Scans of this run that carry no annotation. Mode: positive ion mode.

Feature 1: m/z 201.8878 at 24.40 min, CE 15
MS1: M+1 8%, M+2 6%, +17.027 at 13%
127.0544	38
134.9021	54
137.9600	56
144.8717	42
145.9147	100
149.9082	50
150.9189	40
158.0709	40
158.0872	33
186.0895	65

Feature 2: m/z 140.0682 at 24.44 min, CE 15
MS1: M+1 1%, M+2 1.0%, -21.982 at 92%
108.0527	100

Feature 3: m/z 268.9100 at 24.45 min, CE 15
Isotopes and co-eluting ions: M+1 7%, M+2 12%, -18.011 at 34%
127.8884	31
156.8932	27
171.8591	47
180.9170	29
189.1072	27
192.8721	27
211.8836	26
212.9124	31
216.9406	100
222.9444	25

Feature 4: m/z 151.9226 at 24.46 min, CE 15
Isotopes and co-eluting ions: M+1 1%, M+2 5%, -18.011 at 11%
113.9632	53
116.9290	57
125.0731	100
134.9435	45

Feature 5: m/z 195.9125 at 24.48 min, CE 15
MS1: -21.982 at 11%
108.0572	41
108.9844	100
132.9074	68
135.1756	57
137.0560	50
138.9606	40
138.9642	63
140.8701	43
152.0613	43
183.0698	45

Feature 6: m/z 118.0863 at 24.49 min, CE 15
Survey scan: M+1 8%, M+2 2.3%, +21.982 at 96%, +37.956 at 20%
112.3977	100

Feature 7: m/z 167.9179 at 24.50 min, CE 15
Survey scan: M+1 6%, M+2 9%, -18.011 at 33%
112.9572	79
116.9328	100
122.9599	93
132.0485	52
138.9495	96
140.9070	52
152.0619	48

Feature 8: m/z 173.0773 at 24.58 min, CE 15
116.9320	100
122.9490	67
132.0580	45
134.9418	67
135.9410	39
138.9512	65
139.0346	51
155.0283	31

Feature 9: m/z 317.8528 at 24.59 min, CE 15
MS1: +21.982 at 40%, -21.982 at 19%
124.8981	52
180.0828	46
192.8308	35
198.8740	62
216.0725	100
232.8499	48
249.8545	41
254.8811	56
270.7972	36
302.8238	40

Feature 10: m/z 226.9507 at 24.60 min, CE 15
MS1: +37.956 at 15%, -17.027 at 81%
128.0659	44
132.9012	63
132.9054	71
140.8961	39
149.9079	80
150.9067	47
150.9165	53
155.8613	44
156.8914	43
167.9159	100

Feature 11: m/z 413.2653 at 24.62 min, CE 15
135.0123	100
165.1329	67
239.8722	96
249.8269	89
261.8744	65
282.8053	80
307.7600	69
311.8318	69
352.8026	92
413.2667	71

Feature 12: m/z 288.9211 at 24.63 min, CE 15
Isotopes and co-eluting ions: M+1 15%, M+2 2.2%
142.8887	42
155.8920	58
159.8813	60
172.8629	100
184.9081	51
194.8773	45
200.9101	57
202.8905	44
211.8732	67
252.8135	96

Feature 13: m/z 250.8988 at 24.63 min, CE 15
132.9045	77
133.9113	77
149.9030	55
149.9081	93
150.9144	100
168.9007	52
184.9314	47
185.9287	53
195.9094	34
207.9331	64

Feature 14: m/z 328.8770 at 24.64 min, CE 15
108.0805	61
150.9155	66
196.8862	65
202.9846	92
204.8298	68
211.8677	56
230.8307	55
233.8581	100
242.9030	56
289.8522	63

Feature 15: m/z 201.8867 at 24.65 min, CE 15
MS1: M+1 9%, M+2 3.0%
103.0191	100
127.9319	73
140.9128	52
144.8686	52
144.9240	64
145.9106	73
148.9243	58
150.9135	61
156.8915	55
159.0892	94

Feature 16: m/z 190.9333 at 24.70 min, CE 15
107.0489	76
132.9028	100
132.9076	79
133.9026	50
135.0410	58
148.0152	46
148.9624	55
150.9137	54
152.8988	34
152.9037	37

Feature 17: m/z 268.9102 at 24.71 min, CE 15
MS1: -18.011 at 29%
128.8977	28
130.9779	52
180.9193	26
182.9397	39
208.9037	38
209.8707	36
210.8801	100
211.8783	38
226.8974	28
227.8855	27

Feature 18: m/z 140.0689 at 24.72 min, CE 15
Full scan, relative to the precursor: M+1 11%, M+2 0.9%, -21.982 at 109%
100.8937	100
122.9143	91

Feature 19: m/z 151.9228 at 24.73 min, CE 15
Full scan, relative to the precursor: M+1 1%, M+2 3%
141.0529	85
145.5851	100

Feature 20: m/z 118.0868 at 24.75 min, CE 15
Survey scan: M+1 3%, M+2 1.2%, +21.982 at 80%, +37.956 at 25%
110.9353	100

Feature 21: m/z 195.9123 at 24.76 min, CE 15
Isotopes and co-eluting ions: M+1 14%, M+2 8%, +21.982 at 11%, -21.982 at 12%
104.9579	72
120.9402	67
130.0690	100
135.0425	82
136.0455	59
168.0855	51
169.0247	69
177.9300	62
181.0790	59
192.8717	100

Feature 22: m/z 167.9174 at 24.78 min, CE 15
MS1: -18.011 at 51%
122.9554	100
132.2336	24
134.9394	34

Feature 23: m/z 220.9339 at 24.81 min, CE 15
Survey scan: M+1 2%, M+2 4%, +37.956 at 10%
107.0491	22
111.8912	53
132.9027	100
142.1553	21
143.9105	44
148.9078	42
151.9204	26
151.9274	45
186.8649	29
202.1521	36

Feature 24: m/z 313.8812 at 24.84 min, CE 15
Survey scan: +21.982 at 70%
171.8598	100
196.9046	87
211.8709	72
212.8351	78
217.8616	89
222.8755	78
225.8494	66
230.8797	68
256.8747	66
257.2059	68

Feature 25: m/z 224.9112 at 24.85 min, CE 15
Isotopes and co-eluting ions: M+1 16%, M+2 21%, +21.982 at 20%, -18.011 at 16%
132.9039	100
132.9891	16
133.9034	31
140.8967	23
149.9080	62
150.9150	21
166.9331	15
167.9175	33
168.9135	28
191.0011	15

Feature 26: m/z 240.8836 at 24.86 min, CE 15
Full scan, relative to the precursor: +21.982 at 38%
112.0627	100
132.9013	86
151.9218	58
154.0791	63
156.8888	63
166.9296	56
167.8756	58
180.8641	63
187.8971	58
231.8323	56

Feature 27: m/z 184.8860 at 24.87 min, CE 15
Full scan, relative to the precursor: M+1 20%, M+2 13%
100.9534	78
117.0507	43
120.9391	38
129.0653	78
140.9636	41
143.9039	78
149.9059	100
150.9120	38
165.9233	57

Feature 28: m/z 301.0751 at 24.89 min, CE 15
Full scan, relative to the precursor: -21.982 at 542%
102.9061	55
116.9309	44
171.9737	62
209.8734	100
212.8837	41
226.1127	55
246.8856	46
253.9198	42
256.8547	73
264.8628	55

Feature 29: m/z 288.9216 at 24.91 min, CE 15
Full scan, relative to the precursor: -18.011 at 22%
132.9037	85
144.8697	81
165.1049	63
180.8700	66
210.8729	97
211.8692	93
225.1768	57
230.8807	68
251.8712	100
257.9055	81

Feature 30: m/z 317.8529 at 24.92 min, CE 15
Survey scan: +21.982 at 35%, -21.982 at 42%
171.8591	100
184.8955	67
214.8340	55
226.8954	57
232.8314	87
237.8326	85
237.8793	72
242.8738	87
255.2063	61
280.0306	70

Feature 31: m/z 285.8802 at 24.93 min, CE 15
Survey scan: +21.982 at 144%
144.8677	6
157.8992	6
192.8668	9
202.9173	7
209.8730	100
210.8768	14
227.8844	39
228.8934	6
229.8703	10
235.8764	7

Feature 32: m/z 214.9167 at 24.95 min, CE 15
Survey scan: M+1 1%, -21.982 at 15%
108.0163	49
109.0454	27
116.0609	30
140.9195	81
148.9331	27
149.9060	100
152.9142	34
156.9490	51
199.0288	32
202.0799	32

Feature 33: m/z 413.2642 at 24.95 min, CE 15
127.8584	88
190.9035	41
229.9807	47
249.8393	50
249.8511	40
262.7664	100
264.1537	44
281.8028	45
311.8403	54
320.8554	67

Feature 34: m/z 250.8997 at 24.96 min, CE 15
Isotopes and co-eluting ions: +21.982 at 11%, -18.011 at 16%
132.9052	39
133.9113	61
148.0604	32
149.0051	30
149.9063	100
152.9201	25
158.9322	30
167.9187	29
192.8688	31
194.9059	59

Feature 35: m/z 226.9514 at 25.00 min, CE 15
105.0720	17
132.9041	100
134.8996	21
149.9075	26
150.9120	18
150.9187	34
156.8918	35
166.9174	16
167.9163	19
209.0150	16

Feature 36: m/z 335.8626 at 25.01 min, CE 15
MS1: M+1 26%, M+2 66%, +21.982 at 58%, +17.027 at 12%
151.9154	65
171.8595	72
180.9395	100
188.8343	68
211.8572	57
215.8689	76
236.8792	59
251.3123	67
262.8293	73
275.8731	59

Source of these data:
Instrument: Waters SYNAPT G2-S
